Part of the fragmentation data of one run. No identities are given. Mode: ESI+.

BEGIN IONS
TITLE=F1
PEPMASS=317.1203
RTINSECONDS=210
274.0198 100
167.0729 44
245.9807 18
260.0637 17
227.0872 16
121.0690 15
239.1032 15
119.0843 14
273.0270 13
107.0444 13
201.1280 13
244.8215 13
317.1182 13
180.0802 13
END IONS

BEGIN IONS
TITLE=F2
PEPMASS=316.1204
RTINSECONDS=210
274.0195 100
167.0735 35
180.0791 25
212.9187 16
245.9946 16
260.0662 16
98.9990 15
143.0942 15
129.0702 14
191.0340 14
123.1161 14
180.0523 14
144.0434 14
224.2126 13
END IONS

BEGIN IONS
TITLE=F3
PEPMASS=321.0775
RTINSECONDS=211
276.0181 100
274.0185 72
167.0730 49
275.0229 39
277.0233 35
168.0733 23
194.0951 19
195.1003 17
246.9790 17
244.9760 17
168.1042 14
102.9389 12
258.1690 11
169.0539 11
END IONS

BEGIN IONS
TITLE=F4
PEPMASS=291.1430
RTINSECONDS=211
230.0740 100
167.0709 38
202.0364 29
201.0374 27
231.0823 23
180.0786 17
161.0407 16
202.1088 15
217.1257 15
124.9408 14
173.1151 14
214.0470 14
145.0473 13
93.0125 12
END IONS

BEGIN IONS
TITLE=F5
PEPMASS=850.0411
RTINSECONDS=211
808.0214 100
319.9316 59
802.7289 45
279.7275 41
807.9824 40
186.0193 38
809.0073 37
813.6666 37
358.9662 34
809.0516 33
657.7720 32
742.1780 32
675.9875 30
586.7759 29
END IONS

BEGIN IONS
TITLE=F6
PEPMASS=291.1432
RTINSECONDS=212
230.0727 100
167.0736 50
231.0852 27
168.0770 21
145.0501 18
201.0377 16
181.0980 16
123.1165 15
202.0436 15
204.1085 15
180.0790 15
120.0549 14
203.0293 14
208.9855 14
END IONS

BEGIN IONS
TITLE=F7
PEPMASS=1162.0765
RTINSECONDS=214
241.0639 100
239.0828 29
237.8859 22
239.1862 20
674.8647 20
866.6260 20
243.0889 19
182.0501 19
238.1469 19
499.3283 19
646.2604 19
759.6415 17
196.8631 16
237.9995 16
END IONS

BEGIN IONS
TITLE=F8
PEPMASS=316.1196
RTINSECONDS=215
197.0819 100
162.8645 43
227.1010 34
156.0983 32
261.0457 32
154.9838 31
215.0426 30
300.0851 30
107.0482 29
198.9774 29
193.0590 28
200.1330 28
217.0261 25
268.9415 25
END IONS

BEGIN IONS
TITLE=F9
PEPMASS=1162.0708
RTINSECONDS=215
241.0682 100
239.0839 74
1126.1661 66
516.7023 58
921.9937 47
181.0393 46
743.8657 45
182.0530 43
238.0120 43
343.3839 43
298.1986 42
287.1429 41
240.0985 40
242.0640 39
END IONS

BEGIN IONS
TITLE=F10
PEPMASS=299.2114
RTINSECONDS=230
299.2086 100
212.1438 73
185.1172 69
210.1264 65
184.1080 65
198.1211 48
254.1913 43
182.0942 30
273.7969 29
208.7524 29
200.8598 27
196.1091 27
162.8007 26
148.0093 25
END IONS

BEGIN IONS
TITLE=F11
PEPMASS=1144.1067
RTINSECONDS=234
223.0948 100
224.0940 33
1078.6263 32
860.0877 32
943.9841 28
992.6789 26
191.0092 25
224.9523 25
875.6376 25
882.6841 25
155.1869 24
294.1667 23
834.9695 23
944.0268 23
END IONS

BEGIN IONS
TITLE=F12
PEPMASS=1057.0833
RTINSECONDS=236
944.0004 100
886.2535 31
610.6873 30
136.0712 26
945.0588 25
945.1139 23
771.6476 23
889.9370 22
943.9451 22
944.0579 22
925.5741 20
137.0336 19
585.4938 19
257.9642 19
END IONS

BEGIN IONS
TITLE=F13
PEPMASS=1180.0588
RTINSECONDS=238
259.0561 100
943.9745 23
86.9156 22
821.6744 21
922.0174 20
222.1105 20
945.7385 20
734.1692 19
1024.5879 19
1082.6179 19
257.1165 18
693.1464 17
946.0017 17
259.1325 17
END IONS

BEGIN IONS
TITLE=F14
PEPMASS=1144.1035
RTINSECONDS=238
223.0939 100
943.9874 34
224.0908 32
219.0009 23
943.8236 21
905.1367 20
960.6586 20
511.5302 19
107.9790 17
122.9664 17
766.6193 16
190.9873 15
772.8593 15
1006.9656 15
END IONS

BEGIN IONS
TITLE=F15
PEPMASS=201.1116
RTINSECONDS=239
165.0662 100
102.9873 33
93.9844 32
111.0553 31
88.9724 29
140.0133 29
167.0721 27
89.9099 26
125.9573 26
117.9337 25
171.0757 23
92.0227 23
166.0717 22
122.9443 22
END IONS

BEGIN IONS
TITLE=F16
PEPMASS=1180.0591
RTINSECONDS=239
259.0544 100
257.1209 22
260.0627 22
943.9826 14
54.9563 13
135.0025 13
777.6913 13
829.6521 13
132.9934 12
900.9911 12
893.7468 12
925.4589 12
243.2978 11
944.2571 11
END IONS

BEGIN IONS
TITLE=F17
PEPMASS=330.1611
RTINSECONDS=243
166.0748 100
201.0455 89
165.0688 45
203.0421 24
167.0810 18
202.0476 6
123.8686 4
204.0507 4
176.8220 4
102.0945 4
200.9447 4
201.0015 4
117.8970 4
116.8748 3
END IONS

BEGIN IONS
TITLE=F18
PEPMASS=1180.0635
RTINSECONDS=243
259.0545 100
943.9865 33
944.9901 12
261.0617 12
895.0810 12
854.1155 11
150.0091 9
149.9823 8
260.0633 8
824.3754 8
257.0892 8
947.0102 8
705.7219 7
806.5740 7
END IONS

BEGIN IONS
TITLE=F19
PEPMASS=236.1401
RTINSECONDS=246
136.0535 100
142.1219 51
188.0554 41
108.0245 29
96.0331 28
75.9180 27
194.9298 27
207.1109 24
219.0775 24
97.1187 22
123.1099 20
221.1090 16
188.0772 10
END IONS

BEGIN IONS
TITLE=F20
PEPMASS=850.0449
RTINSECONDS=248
808.0070 100
808.0839 40
509.7581 38
132.9889 36
386.0324 36
533.0628 35
725.3674 33
553.2542 31
697.0190 29
571.7535 29
299.9367 28
466.8333 27
388.2372 26
451.9623 25
END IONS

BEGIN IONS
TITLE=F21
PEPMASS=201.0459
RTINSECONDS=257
165.0676 100
166.0762 36
163.0557 17
154.1053 12
140.9499 10
58.9575 10
158.0965 9
47.8991 9
67.0649 9
104.9659 9
117.0362 9
56.9769 9
115.0465 9
154.0657 9
END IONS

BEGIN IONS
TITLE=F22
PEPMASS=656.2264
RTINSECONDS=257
346.0563 100
303.0241 84
207.0621 72
348.0513 49
383.0378 48
349.0591 47
291.1681 47
305.0063 47
301.0339 44
207.0767 34
287.9836 33
302.0362 31
207.0653 28
347.0645 28
END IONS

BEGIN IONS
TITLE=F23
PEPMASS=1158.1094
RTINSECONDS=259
237.1114 100
138.0233 26
481.9973 24
936.5609 23
943.9954 23
287.1259 22
722.8232 21
944.0391 21
123.9350 21
346.1924 21
619.6671 21
813.1725 21
729.1890 20
880.4445 19
END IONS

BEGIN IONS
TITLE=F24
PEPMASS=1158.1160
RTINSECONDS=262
237.1087 100
444.4490 19
530.3409 18
944.9914 17
238.1139 15
985.4553 14
255.1102 13
239.1124 12
146.8277 12
179.0042 11
558.7920 11
944.0494 11
241.0615 11
888.5895 11
END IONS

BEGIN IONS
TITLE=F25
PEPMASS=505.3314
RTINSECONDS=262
505.3336 100
284.9412 14
269.2024 12
363.1526 12
337.0179 11
261.1066 10
262.1271 10
250.1758 10
392.1253 10
291.8091 9
382.8399 9
44.9098 9
300.1400 9
494.9033 9
END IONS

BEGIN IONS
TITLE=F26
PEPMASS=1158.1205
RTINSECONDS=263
237.1073 100
239.0660 33
239.1553 29
591.9890 29
943.9988 28
237.0423 25
758.7525 25
239.1153 24
238.1143 23
686.0580 23
623.2240 20
767.2578 20
76.9097 19
853.8060 19
END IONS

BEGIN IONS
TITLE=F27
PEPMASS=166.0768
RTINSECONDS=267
163.0539 100
164.0566 58
139.0531 48
123.0237 38
93.9110 36
86.9544 31
164.0781 30
44.9231 29
115.0507 29
105.0007 28
66.9590 25
97.0912 24
140.0227 24
126.0421 22
END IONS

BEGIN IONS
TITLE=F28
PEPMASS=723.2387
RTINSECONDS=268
201.0450 100
328.1432 65
392.0771 48
204.0458 43
203.0412 38
396.0749 37
395.0726 34
393.0831 33
188.0552 29
330.1635 26
202.0494 25
163.8946 25
128.1018 23
318.0081 22
END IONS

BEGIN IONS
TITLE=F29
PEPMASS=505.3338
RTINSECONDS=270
505.3273 100
308.8750 59
129.0272 53
312.2493 53
374.7748 50
503.3165 50
412.8438 48
247.0814 45
233.9363 44
190.8690 40
163.0193 39
374.9290 39
398.7908 39
355.1825 38
END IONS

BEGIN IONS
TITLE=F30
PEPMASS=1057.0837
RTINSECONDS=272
943.9863 100
136.0732 31
522.9327 31
712.7983 31
710.6318 30
250.1949 27
747.3873 27
765.7325 27
512.0301 25
609.1687 25
731.7284 25
539.7886 25
382.8519 24
154.0881 23
END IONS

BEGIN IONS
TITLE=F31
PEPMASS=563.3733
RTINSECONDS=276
563.3763 100
305.1053 19
171.0915 18
333.9449 18
220.7541 16
397.8852 16
337.3872 16
215.9688 15
468.2364 14
351.0087 14
107.9687 14
249.0785 13
270.7888 13
351.8520 13
END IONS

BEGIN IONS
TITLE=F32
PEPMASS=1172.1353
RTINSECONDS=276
251.1240 100
943.9857 23
250.1790 21
257.1530 20
1158.4415 15
129.9355 14
890.7631 14
842.6658 13
807.2186 13
753.9858 13
761.8325 13
936.2628 13
731.6746 12
253.1282 12
END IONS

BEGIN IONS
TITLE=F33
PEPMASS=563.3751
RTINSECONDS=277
563.3736 100
275.9618 5
295.0584 5
441.0818 4
545.0450 4
402.7154 4
308.1209 4
237.1467 4
263.7441 4
367.2034 4
180.0870 4
251.1779 4
561.0952 4
420.9879 3
END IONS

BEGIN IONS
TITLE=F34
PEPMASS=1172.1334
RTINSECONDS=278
251.1247 100
943.9865 22
250.1816 20
251.1590 13
698.7592 12
107.9707 11
776.6539 11
638.0593 10
718.8740 9
1163.3644 9
465.1403 9
946.0068 9
1005.5131 9
208.1376 8
END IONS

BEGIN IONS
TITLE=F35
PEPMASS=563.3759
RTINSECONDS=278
563.3766 100
293.9892 3
378.8702 3
474.9486 3
292.9799 3
479.2701 3
455.1412 3
487.3387 3
155.0258 3
201.0772 3
489.8156 2
524.5905 2
431.8672 2
140.0770 2
END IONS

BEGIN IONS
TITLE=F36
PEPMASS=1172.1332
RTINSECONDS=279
251.1233 100
944.0048 14
252.1300 11
943.9630 11
57.9213 10
250.1777 10
181.0793 9
717.1513 9
765.7265 9
240.0304 9
107.9624 9
966.9176 9
573.0628 9
652.6465 9
END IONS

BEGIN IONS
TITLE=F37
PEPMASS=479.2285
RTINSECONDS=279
250.1758 100
266.1525 37
251.1779 24
267.1526 21
251.1354 17
210.1248 16
211.1275 13
238.1181 12
338.0930 10
220.1186 9
267.1815 9
289.1361 9
323.0327 9
237.1620 8
END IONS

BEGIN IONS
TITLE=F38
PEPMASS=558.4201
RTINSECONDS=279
345.4225 100
352.8530 87
545.9655 84
351.4337 82
300.1469 81
442.4707 75
299.0927 74
288.9229 72
225.1404 71
352.0945 69
322.9039 68
298.9413 66
227.1758 65
140.0746 63
END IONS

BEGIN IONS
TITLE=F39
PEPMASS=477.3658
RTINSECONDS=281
250.1762 100
251.1801 32
266.1485 15
469.7877 14
266.1711 14
378.0569 13
444.5453 13
137.0941 12
350.9039 12
233.8296 12
317.1251 12
138.1098 12
226.1389 12
298.6899 12
END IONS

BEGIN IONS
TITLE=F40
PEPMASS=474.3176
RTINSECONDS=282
250.1762 100
251.1837 20
208.0916 19
228.0555 17
247.1243 15
389.9722 15
266.1576 14
316.9443 14
365.0857 14
147.1172 14
212.1277 13
321.7924 13
272.9084 13
380.2272 13
END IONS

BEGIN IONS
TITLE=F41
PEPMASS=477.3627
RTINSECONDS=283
250.1759 100
251.1736 26
251.1274 14
57.9743 13
232.9418 13
430.9576 12
127.9848 11
269.1665 11
171.9307 9
252.1220 9
296.8491 9
71.0055 9
134.9932 9
225.1479 9
END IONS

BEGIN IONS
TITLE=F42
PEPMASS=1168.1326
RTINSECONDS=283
247.1293 100
943.9907 34
248.1317 24
944.9949 20
944.9302 18
96.9030 17
100.8873 17
250.1741 15
251.1401 14
1023.9058 14
249.1317 13
251.1842 13
265.1349 13
683.3451 13
END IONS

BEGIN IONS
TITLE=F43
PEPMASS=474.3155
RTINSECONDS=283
250.1755 100
247.1293 67
251.1795 50
248.1363 31
161.0027 29
392.4644 27
265.1779 26
141.8801 24
332.3679 24
265.1552 23
132.0746 22
174.9135 21
329.1355 20
350.8854 20
END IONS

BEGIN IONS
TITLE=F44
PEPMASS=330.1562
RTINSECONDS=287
201.0482 100
210.1265 33
166.0744 32
221.1237 30
272.0609 30
123.1121 29
200.1413 28
312.2984 28
165.0689 28
190.9377 26
199.0053 26
203.0404 26
202.0606 25
285.1730 24
END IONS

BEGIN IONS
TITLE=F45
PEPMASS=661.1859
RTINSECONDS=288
331.0947 100
276.0785 21
333.0886 20
332.1006 17
274.0732 14
278.0986 12
275.0755 11
479.0262 9
186.9244 9
448.4528 8
278.9756 8
248.0805 7
594.3843 7
295.8761 7
END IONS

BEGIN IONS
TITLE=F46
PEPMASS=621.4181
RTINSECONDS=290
621.4183 100
321.9140 17
358.8567 17
214.1182 16
291.9928 15
236.8587 14
368.8950 13
116.0392 12
234.8931 12
371.7983 12
277.8165 12
479.2047 11
321.1859 11
619.3846 11
END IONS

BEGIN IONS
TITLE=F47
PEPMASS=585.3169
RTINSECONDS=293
585.3198 100
319.1844 8
306.8774 6
328.8901 5
400.4699 5
306.3372 5
305.1400 5
186.9544 5
526.2742 5
371.9520 5
360.2041 5
390.9086 5
453.9999 4
198.9941 4
END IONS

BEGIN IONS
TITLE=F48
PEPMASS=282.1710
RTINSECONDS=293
142.0964 100
117.0687 94
167.0845 73
115.0530 55
266.1521 38
118.0766 35
152.0641 32
143.0976 28
165.0680 23
102.0723 21
187.1224 20
166.0792 20
57.8956 17
99.0802 17
END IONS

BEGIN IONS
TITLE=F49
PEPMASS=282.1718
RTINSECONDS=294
117.0693 100
142.0965 65
167.0857 54
152.0620 41
115.0535 38
118.0745 31
113.0684 29
165.0704 25
187.1160 18
101.0707 16
266.1554 14
166.0767 11
197.1059 11
116.0564 11
END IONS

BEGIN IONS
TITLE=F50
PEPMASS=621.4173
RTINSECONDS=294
621.4174 100
539.1687 4
404.2465 3
333.0323 3
598.4476 3
261.1451 3
204.9852 3
305.8495 3
388.6528 3
343.2433 3
286.0779 3
421.7151 3
435.9011 3
555.1375 3
END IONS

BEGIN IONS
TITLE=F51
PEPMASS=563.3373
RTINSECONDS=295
295.1791 100
266.1541 58
296.1817 47
267.1576 42
297.1921 41
362.2715 40
115.0835 31
167.0812 31
117.0716 30
278.1583 20
252.1709 19
364.2724 19
89.9948 18
195.1131 18
END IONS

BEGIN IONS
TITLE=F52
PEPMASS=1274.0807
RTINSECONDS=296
944.0019 100
774.7025 28
819.1312 27
652.7124 23
849.1544 23
1036.1704 23
294.9489 22
717.0712 21
801.6799 21
727.8779 19
811.9750 19
944.2303 19
962.0465 19
967.8831 18
END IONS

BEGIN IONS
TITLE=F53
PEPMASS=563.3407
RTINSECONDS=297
154.0954 100
239.0293 89
291.2008 89
203.1088 77
267.1588 77
383.0230 75
175.0346 74
266.1531 74
549.2537 74
277.1832 70
213.8795 69
102.0944 64
224.9314 64
274.9015 64
END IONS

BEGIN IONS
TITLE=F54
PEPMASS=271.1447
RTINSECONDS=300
209.1181 100
128.9504 95
225.0151 93
147.1270 91
254.1870 91
174.9847 87
117.0751 84
212.1106 78
215.1389 78
224.0578 78
148.1137 76
91.0649 73
212.1427 73
251.0393 67
END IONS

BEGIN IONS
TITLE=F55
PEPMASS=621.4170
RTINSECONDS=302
621.4085 100
619.3959 96
398.9734 71
389.1866 61
370.4524 57
310.0233 54
327.1164 54
223.0814 50
343.8594 49
313.1361 48
403.0109 47
497.1640 47
333.9518 46
537.3862 44
END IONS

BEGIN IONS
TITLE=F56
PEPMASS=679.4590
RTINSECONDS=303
679.4568 100
437.1985 23
148.0651 15
489.6877 15
443.3921 14
420.8652 13
338.9241 12
361.1072 12
584.0834 12
414.2776 12
538.4433 11
226.9507 11
487.3341 11
436.9904 11
END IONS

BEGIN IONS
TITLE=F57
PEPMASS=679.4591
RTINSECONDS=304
679.4576 100
271.0835 11
389.0689 10
213.1001 10
599.0663 9
430.1483 9
169.0331 8
622.4597 8
410.0620 8
436.2212 8
474.8489 8
490.7235 8
509.9557 8
575.0992 8
END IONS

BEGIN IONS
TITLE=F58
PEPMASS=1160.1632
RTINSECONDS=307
239.1597 100
944.0096 33
240.1642 25
239.0863 23
944.9761 20
110.8709 19
719.7815 19
502.8476 16
573.9685 15
241.0615 14
600.0313 14
251.1843 13
644.7030 12
756.4030 12
END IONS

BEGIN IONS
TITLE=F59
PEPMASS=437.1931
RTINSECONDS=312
437.1908 100
303.1195 24
228.1279 11
251.1151 9
269.9248 9
139.0307 9
278.9691 8
369.8784 8
232.9055 8
300.9546 8
132.9912 8
157.0522 8
311.0450 8
273.1193 7
END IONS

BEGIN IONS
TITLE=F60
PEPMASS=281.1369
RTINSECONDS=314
107.0853 100
147.1149 44
224.1441 44
105.0600 41
229.0758 38
184.0997 28
173.9358 25
234.9512 8
END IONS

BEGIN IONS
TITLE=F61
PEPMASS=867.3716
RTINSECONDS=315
453.1672 100
454.1669 28
455.1721 15
565.5927 6
453.2368 6
449.2456 5
438.2941 5
456.1636 5
381.1363 5
662.4460 5
457.8120 5
500.5829 5
223.0905 4
607.3867 4
END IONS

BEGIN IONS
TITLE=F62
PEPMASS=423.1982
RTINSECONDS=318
423.1960 100
313.2071 26
223.0848 23
343.1370 22
307.7291 22
117.0558 21
384.1580 21
227.1341 20
155.9667 20
295.2058 20
331.2155 20
73.0121 18
97.9996 18
188.0147 18
END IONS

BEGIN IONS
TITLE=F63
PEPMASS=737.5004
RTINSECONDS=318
737.4976 100
374.8370 12
334.1743 12
351.1768 12
464.0041 11
436.6834 11
267.1234 10
441.2246 10
477.2119 10
671.7515 10
175.9076 10
437.1733 10
507.9178 10
119.0062 10
END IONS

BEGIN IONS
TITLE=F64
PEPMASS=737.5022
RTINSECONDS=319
737.4966 100
436.7538 7
323.9207 7
697.5502 6
650.8177 6
273.1686 6
587.9145 6
704.2422 6
139.0706 6
587.3114 6
132.9892 6
593.9237 5
627.7948 5
673.1601 5
END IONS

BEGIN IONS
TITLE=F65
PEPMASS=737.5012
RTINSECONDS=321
737.4969 100
183.0962 14
437.1817 12
436.7948 11
192.1138 10
388.8096 10
526.1002 10
542.7794 10
694.0787 10
438.1519 9
548.0460 9
247.9361 9
392.0030 9
467.3705 9
END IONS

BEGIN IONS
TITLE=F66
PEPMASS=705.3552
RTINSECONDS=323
437.1900 100
438.2015 30
291.1554 23
472.3882 18
512.8359 16
290.8543 15
313.1430 15
692.2551 15
202.1057 14
459.2307 14
484.2500 14
292.1627 14
473.1845 13
268.8693 13
END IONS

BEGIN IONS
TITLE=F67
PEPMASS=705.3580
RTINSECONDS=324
437.1919 100
438.1969 53
555.5790 28
333.9159 27
254.1267 25
262.0597 24
702.2999 24
441.2745 23
321.0970 23
105.0641 22
361.2288 22
434.8467 21
391.0820 21
303.1054 20
END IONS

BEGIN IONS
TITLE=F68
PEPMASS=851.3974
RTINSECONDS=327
437.1891 100
807.9935 59
438.1903 54
436.8907 33
172.0586 32
648.8436 26
521.6406 24
662.9838 24
275.0368 23
303.1094 23
295.2225 21
494.7440 21
616.8658 21
381.1867 21
END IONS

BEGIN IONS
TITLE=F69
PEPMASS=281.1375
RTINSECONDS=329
105.0666 100
133.0606 65
114.8908 54
134.0653 53
182.0959 53
246.9564 53
144.0936 49
103.0477 46
208.9368 45
226.9390 44
101.9457 41
158.0865 41
149.1182 40
243.8820 40
END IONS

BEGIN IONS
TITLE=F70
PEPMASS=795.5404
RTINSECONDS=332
795.5449 100
136.0684 20
425.1144 19
409.8967 16
516.1564 16
665.4870 16
379.2345 15
323.1722 14
471.0829 13
764.6968 13
472.1635 13
655.2728 13
759.7904 12
457.9651 12
END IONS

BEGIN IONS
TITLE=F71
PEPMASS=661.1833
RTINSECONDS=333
331.0935 100
274.0717 37
332.0942 32
333.0874 26
334.0987 10
276.0740 6
280.8071 5
246.0769 5
249.0785 5
323.1581 5
236.1120 5
319.9352 5
295.1167 5
276.2696 4
END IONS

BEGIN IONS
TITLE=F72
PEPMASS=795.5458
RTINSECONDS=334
795.5428 100
487.9675 16
482.8369 14
483.6726 13
610.7860 13
394.9369 13
652.8248 12
697.8339 12
369.7252 12
597.7423 12
400.9162 11
232.9480 11
461.7855 11
683.7098 11
END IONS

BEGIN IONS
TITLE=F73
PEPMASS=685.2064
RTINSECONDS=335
354.0940 100
298.0363 19
355.0974 14
360.0268 14
333.0399 13
341.0679 13
225.1108 13
113.0571 13
588.1270 13
259.1038 12
277.9130 12
386.0991 12
649.0470 12
545.9614 12
END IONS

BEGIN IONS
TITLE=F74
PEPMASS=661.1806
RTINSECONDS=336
331.0994 100
265.9697 49
400.4742 47
403.8789 46
376.9090 44
325.1686 43
331.2227 43
394.3202 39
330.1947 38
341.1855 37
354.8752 36
360.8846 36
159.0716 34
409.8005 34
END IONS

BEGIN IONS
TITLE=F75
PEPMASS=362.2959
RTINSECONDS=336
283.2612 100
202.1118 77
102.0915 72
95.1070 52
251.2003 51
275.1791 48
181.0661 43
123.1193 42
302.1957 38
340.3148 38
143.8979 37
53.0404 35
160.9221 34
242.2902 34
END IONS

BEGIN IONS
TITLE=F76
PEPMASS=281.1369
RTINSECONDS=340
121.0275 100
137.0990 47
105.0702 39
152.8970 39
119.0821 38
149.0260 34
160.9877 34
182.0959 34
236.9048 33
133.0624 32
223.1441 32
195.0800 22
197.0784 21
225.1167 15
END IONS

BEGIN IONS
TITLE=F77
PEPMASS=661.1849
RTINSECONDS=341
331.0933 100
332.0941 29
333.0921 28
413.1638 20
276.0732 15
274.0710 14
414.1645 14
275.0799 12
334.0859 10
246.0814 8
312.8265 8
175.2112 8
282.7617 8
622.1025 8
END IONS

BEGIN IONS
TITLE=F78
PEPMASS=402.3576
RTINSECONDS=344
283.2602 100
284.2668 25
340.3588 17
146.1148 14
209.9738 14
323.2180 14
193.0670 13
227.1280 13
387.1832 13
135.1160 13
109.0988 13
180.7849 13
136.9243 12
232.9572 12
END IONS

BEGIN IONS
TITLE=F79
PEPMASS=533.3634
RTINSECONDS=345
454.8144 100
211.0913 87
222.9032 86
210.1179 82
323.9062 79
426.9180 79
528.2850 73
101.0593 71
348.8639 71
299.0067 68
427.1524 68
309.1059 62
334.8109 62
226.8399 57
END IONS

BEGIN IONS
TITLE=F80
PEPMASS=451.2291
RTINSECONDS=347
451.2289 100
296.8286 36
449.3044 30
400.1830 27
194.0360 26
217.0464 26
154.9366 25
267.8684 25
182.9401 25
184.1104 23
119.0864 22
337.1384 22
319.2341 22
448.3894 22
END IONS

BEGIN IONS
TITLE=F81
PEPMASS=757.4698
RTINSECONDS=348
757.4739 100
479.2744 23
226.9628 22
396.8851 20
225.1374 20
388.8530 19
487.9540 19
389.1160 18
260.8911 17
611.7747 16
275.0797 16
755.5765 16
484.0532 15
329.2438 14
END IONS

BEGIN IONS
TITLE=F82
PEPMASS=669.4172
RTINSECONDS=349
669.4186 100
407.1881 16
201.0829 16
261.0874 15
178.9350 14
265.9597 14
213.1234 13
243.1225 13
215.0951 13
273.8927 13
475.8124 13
574.0211 13
629.5062 13
199.0952 12
END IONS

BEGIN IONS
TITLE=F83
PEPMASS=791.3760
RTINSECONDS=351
407.1802 100
408.1841 40
410.1827 18
413.4463 16
340.1270 15
157.8987 14
405.1593 14
256.7922 13
243.9345 13
428.7909 13
404.9030 12
606.7731 12
337.1183 12
539.7464 12
END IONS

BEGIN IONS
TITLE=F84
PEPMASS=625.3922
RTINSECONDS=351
625.3898 100
407.1836 14
238.0700 14
300.9438 14
413.0133 14
189.0172 13
303.1369 13
267.1130 13
277.1897 13
419.2579 12
622.4213 11
427.4525 11
150.0553 11
176.1053 11
END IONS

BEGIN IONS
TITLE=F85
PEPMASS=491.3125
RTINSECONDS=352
257.1504 100
275.1624 31
207.1480 29
256.9550 29
244.0310 27
241.0552 27
272.1659 26
261.1580 25
120.0832 23
293.1263 23
235.1653 22
375.0868 22
259.1611 21
328.2152 21
END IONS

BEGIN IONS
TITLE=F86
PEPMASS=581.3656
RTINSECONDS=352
581.3680 100
155.0703 19
515.3542 16
331.1983 16
127.0363 15
459.0858 15
363.1601 14
295.1540 14
289.1969 13
469.2398 13
316.1794 13
522.4726 13
269.0130 13
393.9166 13
END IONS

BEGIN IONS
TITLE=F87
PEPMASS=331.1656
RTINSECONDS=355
219.0398 100
149.0952 62
121.0624 25
187.0121 21
121.0976 20
105.0701 18
166.0754 18
202.9187 18
116.0607 17
122.1401 16
107.0481 16
91.0487 15
276.0941 15
240.2687 14
END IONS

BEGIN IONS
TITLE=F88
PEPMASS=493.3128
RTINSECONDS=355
493.3102 100
186.0898 15
197.1173 15
288.9330 15
140.1500 13
188.0772 13
174.0459 13
163.9507 12
330.1690 12
357.1168 11
287.9325 11
339.1405 11
452.2414 11
247.1252 11
END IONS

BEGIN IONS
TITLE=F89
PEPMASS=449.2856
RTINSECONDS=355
449.2857 100
318.8537 16
378.8857 15
254.8790 15
341.2477 14
258.0825 14
429.4055 14
98.0369 14
337.1646 14
323.2151 12
420.1960 11
158.9259 11
208.9251 11
279.1650 11
END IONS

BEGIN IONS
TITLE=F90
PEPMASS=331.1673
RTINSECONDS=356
219.0392 100
240.2681 35
218.1063 29
189.0256 28
121.0638 27
220.0342 25
274.0672 22
165.0715 22
298.1400 20
225.1135 20
266.8661 19
201.0456 19
253.1439 18
105.9882 18
END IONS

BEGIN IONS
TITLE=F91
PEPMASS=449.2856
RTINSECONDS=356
449.2864 100
372.0248 32
215.0892 31
403.9066 30
207.1625 28
352.3149 27
368.3409 26
268.1226 25
409.3489 24
251.1590 23
369.1282 23
389.1828 23
351.1129 22
75.0826 20
END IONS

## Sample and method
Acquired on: maXis
Run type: standard
Dose: 10 µM
Extract: methanol
Project: NIH Pharmacologically Active Library
